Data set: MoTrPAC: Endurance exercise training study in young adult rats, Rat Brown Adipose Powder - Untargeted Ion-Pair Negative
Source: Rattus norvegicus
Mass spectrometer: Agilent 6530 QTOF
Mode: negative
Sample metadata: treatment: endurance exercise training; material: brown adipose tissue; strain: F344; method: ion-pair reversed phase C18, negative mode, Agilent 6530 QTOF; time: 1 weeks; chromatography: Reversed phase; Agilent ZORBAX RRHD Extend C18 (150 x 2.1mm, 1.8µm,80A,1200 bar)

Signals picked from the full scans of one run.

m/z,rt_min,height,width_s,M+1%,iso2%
561.337,14.48,3.7e4,9,33,12
382.116,14.48,3.3e4,9,22,-
467.091,14.48,2.1e4,9,20,-
552.065,14.48,2.1e4,9,22,8
637.039,14.48,2.0e4,9,22,10
722.013,14.48,1.5e4,10,22,13
806.988,14.48,1.1e4,11,24,13
354.212,14.48,1.1e4,8,22,-
326.180,14.51,1.0e5,28,-,-
205.152,14.55,2.3e4,5,15,-
564.294,14.56,1.2e4,4,37,-
309.164,14.60,2.1e4,4,18,-
768.210,14.60,1.2e4,4,29,-
661.255,14.61,1.0e5,4,33,8
683.236,14.61,1.9e4,4,40,19
496.282,14.63,1.2e4,4,-,-
312.166,14.66,1.5e5,7,-,-
575.358,14.66,9.0e4,9,-,-
361.180,14.66,4.6e4,5,29,10
481.111,14.66,3.2e4,9,23,10
566.086,14.66,2.5e4,10,21,9
645.310,14.66,2.0e4,10,37,17
397.139,14.66,1.3e4,9,-,-
302.162,14.66,1.2e4,5,-,-
577.365,14.66,1.2e4,7,24,-
821.010,14.66,1.1e4,11,19,18
815.260,14.66,1.1e4,8,-,-
623.334,14.68,2.1e4,7,39,17
645.316,14.68,1.9e4,7,39,18
353.193,14.68,1.9e4,6,18,-
595.277,14.69,3.1e4,5,25,-
421.218,14.69,1.8e4,5,-,-
730.290,14.69,1.3e4,7,37,22
736.036,14.69,1.2e4,10,27,12
651.068,14.71,1.8e4,7,24,-
619.289,14.78,2.6e5,5,31,7
704.267,14.78,4.7e4,6,30,-
789.244,14.78,2.3e4,5,41,-
874.221,14.78,1.5e4,6,38,-
568.269,14.79,2.3e4,7,30,-
